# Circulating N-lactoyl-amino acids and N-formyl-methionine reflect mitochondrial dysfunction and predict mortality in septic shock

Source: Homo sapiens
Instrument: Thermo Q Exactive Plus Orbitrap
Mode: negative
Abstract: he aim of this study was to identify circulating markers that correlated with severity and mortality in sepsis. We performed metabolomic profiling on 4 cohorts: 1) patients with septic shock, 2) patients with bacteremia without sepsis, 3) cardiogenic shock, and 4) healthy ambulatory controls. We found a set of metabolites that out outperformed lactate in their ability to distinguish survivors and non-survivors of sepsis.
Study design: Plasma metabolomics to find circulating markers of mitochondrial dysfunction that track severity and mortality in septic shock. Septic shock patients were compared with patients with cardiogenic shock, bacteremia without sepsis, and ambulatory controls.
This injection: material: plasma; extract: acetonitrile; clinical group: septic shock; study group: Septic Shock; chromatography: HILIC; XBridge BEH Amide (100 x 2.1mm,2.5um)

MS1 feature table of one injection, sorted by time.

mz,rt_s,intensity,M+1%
171.066,247,1.1e5,-
209.067,247,1.0e5,-
315.097,247,1.0e5,-
144.046,247,1.0e5,-
195.066,247,8.1e4,-
221.012,248,1.0e6,-
93.039,248,7.2e5,-
227.033,248,4.9e5,-
207.078,248,4.5e5,-
118.031,248,4.2e5,-
328.141,248,3.4e5,-
212.033,248,3.2e5,-
89.485,248,3.1e5,-
324.097,248,2.6e5,-
91.555,248,2.6e5,-
92.518,248,2.3e5,-
114.024,248,2.0e5,-
222.030,248,1.8e5,-
146.983,248,1.2e5,-
76.023,248,1.2e5,-
227.023,248,1.1e5,-
627.375,249,1.1e6,27
196.082,249,1.1e6,-
391.028,249,1.0e6,-
155.002,249,1.0e6,-
218.064,249,9.8e5,-
328.152,249,9.6e5,-
267.109,249,9.3e5,-
115.020,249,6.9e5,-
160.040,249,5.0e5,-
515.271,249,4.0e5,-
114.092,249,3.5e5,-
103.613,249,3.4e5,-
102.472,249,2.9e5,-
231.028,249,1.9e5,-
117.034,249,1.6e5,-
118.969,249,1.3e5,-
88.997,250,8.6e5,-
144.067,250,6.5e5,-
471.245,250,5.4e5,22
283.103,250,2.5e5,-
202.072,250,1.6e5,-
154.062,251,1.2e6,-
116.972,251,2.5e5,-
273.075,251,2.3e5,-
473.194,251,1.9e5,-
321.086,251,1.5e5,-
427.219,253,7.5e5,-
313.057,253,3.7e5,-
221.006,253,2.2e5,-
270.008,253,2.0e5,-
181.010,253,1.1e5,-
181.073,253,1.1e5,-
326.097,253,9.2e4,-
98.967,253,8.1e4,-
287.058,254,1.1e6,14
290.068,254,7.1e5,-
383.193,254,5.8e5,-
286.062,254,2.7e5,-
124.007,254,2.3e5,-
288.966,254,2.3e5,-
242.079,254,1.8e5,-
217.036,254,1.2e5,-
186.077,255,1.3e6,-
129.019,255,9.6e5,-
301.074,255,8.5e5,-
87.009,255,8.2e5,-
99.009,255,5.9e5,-
174.017,255,5.2e5,-
339.166,255,4.5e5,-
88.040,255,2.9e5,-
134.054,255,2.8e5,-
173.057,255,2.2e5,-
190.072,255,1.9e5,-
245.084,255,1.8e5,-
151.061,255,1.8e5,-
95.976,255,1.7e5,-
327.095,255,9.8e4,-
122.025,255,9.0e4,-
233.086,255,6.9e4,-
269.055,256,5.2e5,-
295.140,256,3.9e5,-
411.083,256,2.4e5,-
233.078,256,2.2e5,-
271.052,256,1.8e5,-
269.140,256,1.5e5,-
192.088,256,1.4e5,-
433.110,256,1.3e5,-
623.269,256,1.2e5,-
340.046,256,9.9e4,-
328.040,256,6.6e4,-
175.061,256,6.3e4,-
105.038,256,5.3e4,-
302.055,257,1.1e6,-
785.335,257,9.2e5,31
188.093,257,7.6e5,-
265.044,257,6.6e5,11
426.119,257,6.2e5,-
91.051,257,4.3e5,-
253.050,257,3.2e5,-
